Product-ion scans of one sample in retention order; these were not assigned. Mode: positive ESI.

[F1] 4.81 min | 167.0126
59.0491 [3]
73.0647 [12]
84.9596 [100]
85.9450 [4]
103.9553 [3]
105.0335 [3]
105.9629 [12]
107.0853 [4]
108.9611 [3]
109.0646 [3]
111.0204 [5]
121.1007 [3]
124.9562 [5]
125.9863 [5]
126.9720 [6]
142.9667 [7]
149.0237 [9]
149.0449 [5]

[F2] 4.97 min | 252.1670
59.0491 [11]
96.8742 [7]
101.8504 [5]
105.0339 [9]
120.0569 [100]
121.0602 [7]
149.0230 [62]
152.0476 [6]
163.0752 [7]
206.0243 [6]

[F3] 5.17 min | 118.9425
56.9423 [4]
56.9649 [4]
58.0652 [4]
59.9303 [2]
72.9368 [9]
75.0258 [12]
76.0254 [7]
77.0049 [2]
77.0226 [4]
88.0039 [4]
90.9474 [3]
91.0541 [100]
92.0521 [2]
92.0574 [2]
102.0129 [7]
115.9636 [11]
118.9427 [7]

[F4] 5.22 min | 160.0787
55.9346 [5]
56.9424 [7]
72.9370 [15]
74.0418 [3]
75.0260 [17]
92.0525 [13]
96.9610 [4]
97.9687 [23]
113.9635 [100]
114.9648 [2]
117.0701 [3]
117.9343 [3]
118.0317 [24]
127.9790 [5]
128.9505 [4]
133.0647 [12]
135.9451 [2]
136.0417 [4]
141.9584 [11]

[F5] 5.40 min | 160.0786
55.9347 [4]
56.9425 [8]
72.9371 [13]
74.0420 [3]
75.0260 [14]
90.9475 [2]
92.0526 [11]
96.9610 [5]
97.9688 [25]
113.9636 [100]
114.9654 [3]
117.0701 [2]
117.9348 [3]
118.0318 [21]
127.9792 [5]
128.9505 [5]
133.0647 [11]
136.0424 [4]
141.9585 [12]

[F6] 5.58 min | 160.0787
55.9345 [4]
56.9424 [9]
72.9370 [15]
74.0419 [3]
75.0260 [17]
90.9474 [3]
92.0524 [13]
96.9608 [5]
97.9686 [27]
113.9635 [100]
114.9646 [3]
117.0700 [2]
117.9348 [3]
118.0317 [25]
127.9794 [4]
128.9502 [4]
133.0646 [12]
136.0423 [3]
141.9585 [11]

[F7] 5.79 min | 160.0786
55.9347 [4]
56.9425 [9]
72.9371 [15]
74.0418 [3]
75.0260 [18]
92.0525 [13]
96.9608 [4]
97.9687 [24]
113.9636 [100]
117.0703 [3]
117.9346 [2]
118.0318 [25]
127.9793 [6]
128.9507 [4]
133.0647 [12]
136.0423 [4]
141.9585 [10]

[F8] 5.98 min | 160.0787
55.9347 [5]
56.9424 [9]
72.9370 [15]
74.0417 [3]
75.0260 [19]
90.9475 [2]
92.0524 [13]
96.9610 [6]
97.9687 [25]
101.0594 [2]
113.9635 [100]
114.9649 [2]
117.0703 [2]
118.0317 [26]
127.9791 [4]
128.9504 [4]
131.9739 [2]
133.0646 [13]
136.0424 [4]
141.9586 [11]

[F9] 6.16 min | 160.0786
55.9346 [5]
56.9424 [9]
72.9370 [18]
74.0419 [3]
75.0259 [22]
92.0524 [14]
96.9610 [5]
97.9686 [24]
101.0596 [2]
113.9634 [100]
117.0701 [2]
117.9346 [2]
117.9593 [2]
118.0315 [29]
127.9793 [6]
128.9505 [5]
131.9738 [2]
133.0644 [12]
135.9455 [2]
136.0420 [4]
141.9583 [12]

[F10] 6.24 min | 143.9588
55.0543 [5]
81.0697 [4]
83.0853 [5]
84.9596 [100]
85.9451 [4]
97.1008 [5]
102.0127 [4]
103.9555 [10]
104.0085 [10]
108.9611 [4]
121.9662 [3]
122.0191 [8]
126.9716 [4]

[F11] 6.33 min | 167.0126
59.0491 [3]
73.0645 [10]
84.9595 [100]
85.9449 [2]
105.0332 [2]
105.9627 [11]
107.0854 [4]
108.9612 [3]
111.0203 [3]
124.9560 [5]
125.9637 [3]
125.9860 [3]
126.9551 [3]
126.9716 [7]
142.9664 [6]
149.0236 [6]
149.0444 [4]

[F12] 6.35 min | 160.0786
55.9346 [6]
56.9424 [8]
72.9370 [16]
74.0421 [4]
75.0259 [21]
90.9474 [2]
92.0525 [17]
93.0364 [2]
96.9607 [5]
97.9686 [20]
101.0598 [2]
113.9635 [100]
114.9648 [2]
117.0700 [3]
117.9347 [2]
117.9594 [2]
118.0317 [30]
127.9790 [7]
128.9506 [5]
131.9742 [2]
133.0646 [14]
135.9449 [3]
136.0423 [5]
141.9584 [10]

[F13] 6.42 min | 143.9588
55.0543 [3]
70.0122 [3]
81.0694 [4]
83.0854 [4]
84.9595 [100]
85.9452 [3]
97.1009 [8]
102.0128 [4]
103.9555 [10]
104.0084 [11]
108.9612 [3]
122.0190 [10]
125.0960 [3]
126.9720 [5]

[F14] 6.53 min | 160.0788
55.9347 [5]
56.9424 [8]
72.9370 [17]
74.0418 [6]
75.0260 [31]
92.0524 [26]
96.9608 [5]
97.9686 [23]
101.0596 [3]
113.9635 [100]
117.0703 [3]
117.9594 [5]
118.0316 [51]
127.9794 [5]
128.9504 [5]
133.0645 [14]
136.0421 [7]
141.9583 [9]

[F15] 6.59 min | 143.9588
55.0543 [4]
61.0073 [3]
70.0124 [4]
81.0696 [3]
83.0852 [3]
84.9596 [100]
85.9453 [3]
97.0644 [3]
97.1009 [7]
102.0128 [3]
103.9554 [10]
104.0083 [13]
108.9612 [3]
122.0190 [9]
126.9717 [3]

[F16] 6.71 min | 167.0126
59.0493 [4]
73.0647 [10]
84.9596 [100]
85.9451 [4]
105.0334 [3]
105.9627 [12]
107.0854 [3]
108.9614 [5]
111.0206 [6]
121.1008 [4]
124.9561 [4]
125.9639 [4]
125.9862 [4]
126.9551 [3]
126.9720 [7]
142.9668 [6]
149.0233 [6]
149.0446 [4]

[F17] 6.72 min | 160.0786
55.9346 [4]
56.9424 [9]
72.9370 [17]
74.0419 [5]
75.0260 [29]
90.9476 [2]
92.0524 [23]
93.0364 [2]
96.9609 [5]
97.9686 [28]
101.0595 [2]
113.9635 [100]
114.9646 [2]
117.0708 [3]
117.9349 [3]
117.9594 [3]
118.0316 [46]
127.9795 [5]
128.9504 [5]
133.0646 [15]
135.9453 [2]
136.0420 [7]
141.9582 [12]

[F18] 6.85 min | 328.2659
75.0260 [60]
87.1191 [4]
98.9841 [100]
233.0367 [6]
282.7894 [4]

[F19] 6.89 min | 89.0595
56.9650 [54]
61.0285 [100]
70.0652 [48]
72.0443 [72]
72.0807 [30]
89.0593 [11]

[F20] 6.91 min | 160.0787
55.9346 [5]
56.9423 [8]
72.9370 [16]
74.0418 [6]
75.0259 [38]
92.0524 [27]
93.0365 [3]
96.9607 [4]
97.9686 [19]
113.9635 [100]
117.0703 [3]
117.9345 [3]
117.9590 [4]
118.0316 [53]
127.9794 [5]
128.9505 [4]
133.0647 [14]
136.0423 [9]
141.9583 [9]
160.0782 [3]

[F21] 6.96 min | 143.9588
55.0543 [5]
83.0852 [4]
84.9595 [100]
97.1009 [6]
102.0128 [3]
103.9552 [9]
104.0085 [8]
108.9613 [3]
122.0189 [9]

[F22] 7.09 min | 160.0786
55.9346 [6]
56.9424 [7]
72.9370 [14]
74.0418 [9]
75.0259 [46]
92.0523 [32]
96.9607 [7]
97.9685 [19]
113.9634 [100]
117.0715 [4]
117.9345 [4]
117.9589 [3]
118.0316 [67]
127.9791 [6]
128.9504 [7]
133.0644 [15]
135.9448 [3]
136.0419 [12]
141.9584 [10]
160.0778 [3]

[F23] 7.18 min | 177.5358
55.9346 [7]
70.9578 [5]
75.0260 [8]
89.9399 [5]
92.0523 [2]
96.9609 [31]
107.9503 [6]
113.9637 [5]
114.9714 [9]
117.9347 [14]
118.0317 [11]
128.9506 [28]
135.9453 [10]
149.0232 [100]
150.0266 [13]
158.9610 [7]
159.9459 [2]

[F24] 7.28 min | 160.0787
55.9345 [4]
56.9424 [8]
72.9371 [17]
74.0420 [15]
75.0259 [68]
90.9475 [2]
92.0524 [50]
93.0365 [4]
95.0854 [2]
96.9607 [8]
97.9687 [21]
113.9635 [100]
117.0702 [4]
117.9347 [4]
117.9591 [8]
118.0317 [91]
119.0313 [4]
119.9571 [2]
127.9791 [6]
128.9506 [7]
133.0645 [20]
136.0422 [18]
141.9585 [10]
160.0786 [4]

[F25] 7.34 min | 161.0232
56.9422 [9]
72.9369 [15]
74.0418 [14]
75.0260 [78]
76.0253 [4]
76.0293 [3]
77.0225 [2]
84.9595 [59]
91.0539 [4]
92.0524 [52]
93.0368 [5]
97.9686 [17]
98.9609 [13]
99.9688 [17]
101.0592 [10]
113.9635 [78]
114.9560 [3]
114.9641 [3]
115.9635 [5]
116.9717 [3]
117.0699 [10]
117.9796 [12]
118.0316 [100]
119.0308 [3]
119.9571 [3]
120.0284 [4]
125.9858 [4]
127.9787 [3]
133.0645 [58]
134.0679 [3]
136.0424 [17]
141.9584 [8]
143.0851 [3]

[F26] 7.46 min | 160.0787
55.9345 [6]
56.9424 [7]
72.9370 [14]
74.0419 [13]
75.0260 [60]
90.9474 [2]
92.0525 [48]
93.0365 [6]
96.9608 [8]
97.9687 [24]
113.9635 [100]
117.0711 [5]
117.9345 [4]
118.0317 [93]
127.9791 [4]
128.9504 [8]
133.0645 [15]
136.0422 [15]
141.9586 [10]
160.0782 [3]

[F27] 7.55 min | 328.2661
52.9452 [2]
75.0259 [60]
98.9840 [100]
135.0501 [3]
246.8622 [3]
286.2187 [4]

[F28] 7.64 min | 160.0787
55.9344 [5]
56.9425 [6]
72.9370 [12]
74.0419 [15]
75.0260 [63]
76.0252 [3]
92.0525 [49]
93.0364 [5]
96.9607 [6]
97.9685 [17]
101.0593 [2]
113.9635 [72]
117.0723 [6]
117.9592 [4]
118.0317 [100]
127.9791 [5]
128.9505 [5]
133.0646 [16]
136.0422 [18]
141.9586 [7]
160.0782 [4]

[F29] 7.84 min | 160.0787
55.9345 [5]
56.9425 [6]
72.9371 [10]
74.0420 [13]
75.0260 [69]
89.0417 [2]
92.0525 [55]
93.0365 [5]
96.9608 [5]
97.9688 [15]
113.9636 [59]
117.0714 [4]
117.9594 [5]
118.0318 [100]
119.9572 [3]
127.9793 [3]
128.9505 [4]
133.0645 [15]
136.0424 [19]
141.9582 [7]
160.0785 [4]

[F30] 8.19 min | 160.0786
55.9345 [6]
56.9424 [7]
72.9370 [13]
74.0420 [11]
75.0260 [66]
89.0416 [2]
92.0525 [54]
93.0365 [6]
96.9608 [8]
97.9686 [15]
113.9635 [84]
117.0713 [6]
117.9344 [4]
117.9590 [8]
118.0317 [100]
127.9794 [5]
128.9503 [7]
133.0645 [16]
136.0424 [19]
141.9582 [7]
160.0784 [4]

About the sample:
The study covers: Aspergillaceae sp., Meruliaceae sp.
MS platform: Q Exactive Plus
Study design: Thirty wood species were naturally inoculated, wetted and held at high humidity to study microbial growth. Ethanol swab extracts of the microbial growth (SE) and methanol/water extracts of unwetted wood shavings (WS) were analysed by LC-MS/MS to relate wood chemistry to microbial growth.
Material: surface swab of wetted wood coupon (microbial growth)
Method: reverse phase LC-MS/MS, Q Exactive Plus
Extract: ethanol swab extract
Data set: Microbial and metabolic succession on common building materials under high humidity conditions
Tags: metabolomics, built environment, wood
